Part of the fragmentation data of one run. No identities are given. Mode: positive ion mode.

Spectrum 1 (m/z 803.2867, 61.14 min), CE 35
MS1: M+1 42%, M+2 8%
673.355 100
672.410 34
655.369 25
597.442 22
785.421 14
654.412 12
727.435 11
579.335 11
596.532 10
493.367 9

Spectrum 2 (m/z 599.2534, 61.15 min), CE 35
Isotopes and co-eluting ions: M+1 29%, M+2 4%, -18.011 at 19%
581.459 100
567.280 70
451.322 54
580.838 43
433.322 36
475.465 23
405.432 19
469.364 16
317.334 15
566.457 14

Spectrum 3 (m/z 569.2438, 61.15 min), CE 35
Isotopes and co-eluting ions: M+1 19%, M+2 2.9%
551.394 100
550.265 35
421.235 20
438.318 18
439.382 15
403.318 14
492.466 7
493.424 7
420.141 6
475.470 6

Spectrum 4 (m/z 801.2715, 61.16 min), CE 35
671.361 100
653.370 41
595.279 39
670.434 24
783.481 16
725.364 12
577.301 11
652.474 10
782.597 9
594.438 8

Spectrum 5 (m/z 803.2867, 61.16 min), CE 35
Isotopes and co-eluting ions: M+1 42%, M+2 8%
673.310 100
674.344 34
597.293 25
655.338 23
785.394 15
656.463 9
579.280 9
598.434 9
493.379 8
786.439 8

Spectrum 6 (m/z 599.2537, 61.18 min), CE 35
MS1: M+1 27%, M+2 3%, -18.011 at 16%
581.400 100
451.215 47
567.310 36
433.398 26
475.282 19
580.573 18
405.273 15
317.161 14
566.661 11
493.370 11

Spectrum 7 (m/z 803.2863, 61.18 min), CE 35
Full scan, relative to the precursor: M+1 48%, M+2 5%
673.373 100
672.396 48
655.441 29
597.351 25
654.292 18
785.400 17
579.316 11
727.432 10
596.381 9
784.434 9

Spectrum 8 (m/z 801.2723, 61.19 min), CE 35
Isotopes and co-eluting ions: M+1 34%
671.359 100
653.442 43
595.307 39
670.463 27
783.533 17
577.390 12
725.293 11
652.333 9
567.245 8
782.587 7

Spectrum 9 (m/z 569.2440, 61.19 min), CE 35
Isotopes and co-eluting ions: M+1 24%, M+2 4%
551.305 100
550.408 38
421.412 24
439.307 21
438.252 18
403.284 18
493.386 8
405.319 7
492.171 7
317.262 7

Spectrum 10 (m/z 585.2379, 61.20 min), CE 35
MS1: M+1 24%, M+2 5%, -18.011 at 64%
567.371 100
437.259 58
455.386 32
566.542 30
309.066 25
277.187 20
327.206 14
291.233 13
381.401 13
275.261 12

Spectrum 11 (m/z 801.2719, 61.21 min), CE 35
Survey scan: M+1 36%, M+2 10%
671.398 100
653.389 50
595.310 39
670.485 33
783.385 21
577.407 13
594.496 9
652.313 8
725.435 8
782.440 7

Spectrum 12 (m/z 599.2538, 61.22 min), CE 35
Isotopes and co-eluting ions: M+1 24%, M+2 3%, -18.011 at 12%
581.226 100
451.338 41
567.302 30
433.222 26
475.294 19
405.379 14
469.286 10
317.168 9
566.438 8
211.088 7

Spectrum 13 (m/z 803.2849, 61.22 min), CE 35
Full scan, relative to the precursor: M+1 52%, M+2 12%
673.344 100
672.388 53
655.518 32
597.290 26
654.525 24
785.461 20
784.412 13
596.329 12
579.400 12
727.447 10

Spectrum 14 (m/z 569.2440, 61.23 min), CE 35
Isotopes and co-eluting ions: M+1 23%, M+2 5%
551.384 100
421.407 26
403.323 20
550.240 19
439.323 18
438.319 15
475.307 9
493.360 9
405.344 7
492.393 7

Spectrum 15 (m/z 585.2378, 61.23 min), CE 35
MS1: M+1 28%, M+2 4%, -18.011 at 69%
567.310 100
437.290 58
277.057 34
455.380 34
566.481 28
291.146 19
309.336 18
327.106 11
511.278 11
381.344 11

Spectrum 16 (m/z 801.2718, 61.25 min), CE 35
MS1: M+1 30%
671.366 100
653.369 46
595.291 45
670.520 34
577.324 17
783.457 14
652.473 11
725.394 10
782.502 8
594.358 7

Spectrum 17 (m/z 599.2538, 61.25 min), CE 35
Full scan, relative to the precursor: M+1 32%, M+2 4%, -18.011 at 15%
581.403 100
451.403 63
433.435 33
567.418 27
580.553 26
405.203 22
475.380 20
469.323 14
317.301 9
566.697 9

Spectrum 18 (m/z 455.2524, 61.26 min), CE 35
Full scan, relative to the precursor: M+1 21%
437.274 100
405.345 23
275.223 2
160.990 2

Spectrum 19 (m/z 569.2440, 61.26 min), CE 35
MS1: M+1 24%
551.327 100
421.323 36
550.478 30
439.266 26
403.338 17
438.320 13
475.220 11
493.362 9
420.441 7
492.305 7

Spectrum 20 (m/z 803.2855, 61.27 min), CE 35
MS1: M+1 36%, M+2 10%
673.365 100
672.363 69
655.449 37
597.267 31
654.285 26
596.296 20
785.475 18
784.424 16
671.516 11
727.365 11

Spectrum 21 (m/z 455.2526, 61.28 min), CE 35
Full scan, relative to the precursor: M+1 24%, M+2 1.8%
437.264 100
405.245 27
275.260 3
161.006 2
419.345 1

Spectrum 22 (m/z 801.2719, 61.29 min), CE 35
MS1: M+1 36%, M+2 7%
671.362 100
653.354 49
595.333 39
670.425 29
577.344 22
783.511 15
652.292 13
594.628 12
725.345 10
782.606 8

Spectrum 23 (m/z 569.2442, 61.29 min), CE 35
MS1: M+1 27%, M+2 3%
551.346 100
421.310 33
439.256 28
550.406 25
403.396 16
438.317 12
475.416 10
420.512 8
493.409 8
405.432 7

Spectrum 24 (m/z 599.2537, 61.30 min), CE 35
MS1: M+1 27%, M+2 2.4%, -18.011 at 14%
581.358 100
451.384 69
567.258 39
433.348 31
405.284 22
475.458 22
580.393 18
450.525 16
469.397 11
317.311 11

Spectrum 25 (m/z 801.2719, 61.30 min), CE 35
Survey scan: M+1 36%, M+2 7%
673.380 100
672.335 76
655.463 35
654.428 32
597.288 26
596.326 23
784.434 19
785.483 19
727.305 15
579.409 13

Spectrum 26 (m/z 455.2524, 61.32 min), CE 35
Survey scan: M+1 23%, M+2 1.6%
437.270 100
405.236 27
275.238 3
161.086 2

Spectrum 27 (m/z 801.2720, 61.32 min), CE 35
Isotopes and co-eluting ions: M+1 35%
671.362 100
653.435 57
595.304 47
670.432 27
577.453 20
783.433 16
725.353 12
652.350 10
576.773 10
594.482 9

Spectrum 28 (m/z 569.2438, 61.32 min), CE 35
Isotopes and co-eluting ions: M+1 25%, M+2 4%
551.426 100
421.369 38
439.333 23
550.466 17
403.308 15
438.473 12
493.391 9
317.223 8
293.209 8
475.305 8

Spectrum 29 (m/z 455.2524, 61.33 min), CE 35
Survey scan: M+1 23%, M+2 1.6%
437.355 100
438.330 23
405.318 22
406.316 6
275.225 2
161.066 2

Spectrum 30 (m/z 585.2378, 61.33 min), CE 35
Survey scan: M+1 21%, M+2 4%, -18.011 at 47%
567.397 100
437.401 62
455.296 32
309.213 27
566.447 23
277.227 21
381.339 16
291.211 15
509.413 14
454.259 12

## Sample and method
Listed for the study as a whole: Petroselinum crispum, blank sample
MS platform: LTQ-FT (Thermo Fisher Scientific)
This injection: tissue: root; organism: Petroselinum crispum; cultivar: Paramount; treatment: cultivation shelf grown, 15N labeled
Project: LC-MS analysis of parsley
